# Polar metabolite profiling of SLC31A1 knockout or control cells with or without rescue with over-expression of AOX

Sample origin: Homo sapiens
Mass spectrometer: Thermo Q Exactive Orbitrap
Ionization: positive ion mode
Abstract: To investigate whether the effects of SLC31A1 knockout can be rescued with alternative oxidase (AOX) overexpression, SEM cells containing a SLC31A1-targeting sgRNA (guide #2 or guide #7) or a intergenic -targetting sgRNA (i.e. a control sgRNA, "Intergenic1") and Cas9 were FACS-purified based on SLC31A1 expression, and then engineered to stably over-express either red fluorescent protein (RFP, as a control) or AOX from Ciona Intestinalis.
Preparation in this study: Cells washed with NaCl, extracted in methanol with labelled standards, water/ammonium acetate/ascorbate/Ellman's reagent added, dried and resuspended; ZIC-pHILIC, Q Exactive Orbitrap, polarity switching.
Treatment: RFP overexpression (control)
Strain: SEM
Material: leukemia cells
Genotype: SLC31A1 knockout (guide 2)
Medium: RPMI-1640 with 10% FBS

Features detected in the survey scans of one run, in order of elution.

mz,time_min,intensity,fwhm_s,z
182.190,0.94,1.0e5,62,-
909.542,1.46,1.7e5,9,1
385.273,1.46,1.0e5,6,-
862.551,1.46,5.4e4,8,-
577.517,1.49,2.1e5,9,1
816.573,1.49,1.4e5,8,1
884.538,1.49,1.2e5,8,-
959.391,1.49,8.1e4,6,1
864.567,1.49,7.1e4,11,-
810.521,1.49,6.7e4,11,-
834.526,1.49,5.9e4,6,-
901.339,1.51,4.1e5,6,1
814.555,1.51,4.0e5,9,1
625.515,1.51,2.7e5,12,1
603.534,1.51,2.2e5,9,1
869.365,1.51,2.1e5,6,-
721.502,1.51,2.1e5,7,-
605.550,1.51,2.0e5,15,1
885.542,1.51,2.0e5,13,1
930.604,1.51,1.9e5,9,1
90.065,1.51,1.8e5,24,-
932.619,1.51,1.7e5,10,-
629.545,1.51,1.7e5,12,1
876.552,1.51,1.7e5,12,-
886.397,1.51,1.6e5,6,-
100.509,1.51,1.5e5,6,-
943.412,1.51,1.4e5,9,-
928.588,1.51,1.2e5,6,-
87.839,1.51,1.2e5,7,-
339.288,1.51,1.2e5,11,-
577.308,1.51,1.1e5,6,-
599.502,1.51,8.1e4,6,-
87.950,1.51,6.5e4,6,-
577.365,1.51,5.8e4,6,-
854.561,1.53,3.6e5,12,1
674.280,1.53,3.6e5,9,1
776.547,1.53,3.2e5,7,1
880.584,1.53,3.1e5,9,1
882.596,1.53,3.0e5,12,1
722.506,1.53,2.4e5,12,1
520.509,1.53,2.1e5,10,-
81.504,1.53,2.0e5,13,-
684.197,1.53,1.8e5,12,-
676.296,1.53,1.7e5,7,-
878.565,1.53,1.6e5,10,-
84.395,1.53,1.6e5,10,-
85.393,1.53,1.6e5,10,-
637.301,1.53,1.6e5,13,-
691.307,1.53,1.5e5,9,-
695.352,1.53,1.3e5,9,-
536.504,1.53,1.3e5,7,-
774.535,1.53,1.3e5,10,-
685.197,1.53,1.3e5,7,-
336.326,1.53,1.3e5,13,-
672.270,1.53,1.2e5,7,-
449.336,1.53,9.6e4,7,-
313.273,1.53,7.2e4,9,-
554.173,1.53,6.5e4,6,-
716.518,1.56,3.0e5,15,1
804.547,1.56,3.0e5,15,1
822.595,1.56,3.0e5,13,-
466.174,1.56,2.8e5,9,-
90.177,1.56,2.7e5,6,-
190.050,1.56,2.6e5,21,-
446.992,1.56,1.8e5,7,-
87.062,1.56,1.7e5,6,-
884.608,1.56,1.6e5,10,1
89.617,1.56,1.4e5,7,-
88.288,1.56,1.3e5,7,-
87.734,1.56,1.2e5,6,-
870.989,1.56,1.1e5,9,-
179.126,1.56,9.8e4,107,-
80.502,1.56,7.9e4,15,-
89.952,1.56,6.6e4,10,-
457.303,1.58,1.8e5,12,-
778.530,1.58,1.8e5,7,-
738.538,1.58,1.7e5,10,-
820.579,1.58,1.7e5,12,-
702.535,1.58,1.5e5,12,-
92.508,1.58,1.5e5,9,-
433.330,1.58,1.4e5,25,-
886.623,1.58,1.2e5,16,-
449.148,1.58,1.1e5,9,-
89.729,1.58,8.3e4,7,-
92.620,1.58,8.0e4,7,-
826.590,1.58,7.5e4,9,-
85.505,1.58,7.1e4,24,-
714.538,1.58,7.1e4,9,-
780.582,1.61,4.1e5,47,1
86.951,1.61,4.0e5,15,-
275.112,1.61,4.0e5,10,-
754.530,1.61,3.9e5,16,1
421.316,1.61,3.5e5,7,-
742.570,1.61,3.4e5,13,1
84.396,1.61,3.3e5,13,-
87.175,1.61,3.3e5,15,-
87.397,1.61,3.2e5,7,-
742.533,1.61,3.0e5,19,1
89.953,1.61,2.8e5,12,-
728.518,1.61,2.0e5,9,1
779.570,1.61,1.9e5,43,-
78.173,1.61,1.7e5,16,-
470.067,1.61,1.7e5,21,-
92.732,1.61,1.7e5,12,-
308.279,1.61,1.7e5,18,-
392.253,1.61,1.6e5,9,-
90.290,1.61,1.6e5,25,-
84.283,1.61,1.5e5,16,-
690.500,1.61,1.5e5,10,-
502.041,1.61,1.4e5,9,-
764.551,1.61,1.4e5,12,-
678.464,1.61,1.4e5,15,-
692.517,1.61,1.4e5,19,-
82.951,1.61,1.4e5,30,-
89.618,1.61,1.3e5,7,-
79.840,1.61,1.3e5,10,-
89.840,1.61,1.3e5,10,-
85.398,1.61,1.3e5,7,-
731.573,1.61,1.2e5,51,-
401.206,1.61,1.2e5,6,-
81.170,1.61,1.1e5,13,-
825.651,1.61,1.1e5,51,-
740.553,1.61,1.1e5,15,-
86.950,1.61,1.0e5,10,-
415.210,1.61,8.8e4,43,-
800.572,1.61,8.8e4,12,-
92.844,1.61,8.2e4,12,-
82.731,1.61,7.7e4,15,-
93.068,1.61,7.5e4,9,-
438.377,1.61,6.5e4,15,-
863.622,1.63,3.5e5,25,-
720.547,1.63,3.4e5,22,1
791.618,1.63,3.2e5,52,-
824.611,1.63,2.9e5,12,1
678.500,1.63,2.9e5,18,1
327.007,1.63,2.7e5,13,-
864.637,1.63,2.2e5,22,1
81.393,1.63,2.2e5,22,-
329.004,1.63,2.1e5,22,-
184.069,1.63,2.1e5,21,-
387.192,1.63,2.0e5,12,-
84.731,1.63,1.9e5,19,-
78.503,1.63,1.8e5,15,-
823.599,1.63,1.8e5,15,-
650.436,1.63,1.7e5,13,-
125.000,1.63,1.6e5,24,-
279.159,1.63,1.6e5,30,-
92.956,1.63,1.5e5,18,-
821.583,1.63,1.5e5,9,-
888.640,1.63,1.3e5,18,-
81.618,1.63,1.3e5,25,-
380.330,1.63,1.3e5,6,-
305.268,1.63,1.3e5,18,-
728.553,1.63,1.2e5,28,-
88.512,1.63,1.2e5,22,-
82.955,1.63,1.2e5,45,-
159.065,1.63,1.1e5,18,-
237.112,1.63,9.9e4,10,-
369.350,1.63,9.8e4,7,-
818.635,1.63,9.8e4,18,-
558.317,1.63,9.6e4,9,-
424.026,1.63,9.5e4,6,-
818.564,1.63,8.8e4,15,-
636.420,1.63,8.4e4,9,-
848.606,1.63,8.3e4,10,-
85.842,1.63,8.2e4,12,-
82.727,1.63,8.2e4,13,-
90.514,1.63,7.6e4,43,-
281.139,1.63,7.5e4,60,-
700.522,1.63,6.7e4,19,-
86.066,1.63,6.4e4,13,-
264.159,1.66,3.0e5,12,-
87.734,1.66,2.3e5,7,-
277.200,1.66,2.1e5,10,-
676.448,1.66,1.9e5,10,-
294.227,1.66,1.8e5,18,-
291.253,1.66,1.4e5,16,-
354.248,1.66,1.4e5,15,-
322.294,1.66,1.1e5,18,-
77.038,1.66,9.9e4,19,-
890.654,1.66,9.2e4,28,-
277.237,1.66,8.4e4,6,-
190.145,1.66,8.2e4,18,-
81.617,1.66,7.3e4,21,-
293.196,1.68,2.4e5,9,-
760.634,1.68,1.7e5,22,-
368.262,1.68,1.5e5,12,-
384.294,1.68,1.4e5,13,-
608.390,1.68,1.2e5,19,-
785.645,1.68,1.0e5,52,-
269.211,1.68,8.4e4,9,-
195.138,1.68,8.1e4,57,-
239.128,1.71,2.7e5,13,-
78.285,1.71,1.9e5,9,-
550.352,1.71,1.6e5,10,-
269.138,1.71,1.5e5,6,-
279.180,1.71,1.4e5,12,-
310.222,1.71,1.2e5,13,-
167.107,1.71,1.0e5,25,-
296.206,1.71,1.0e5,12,-
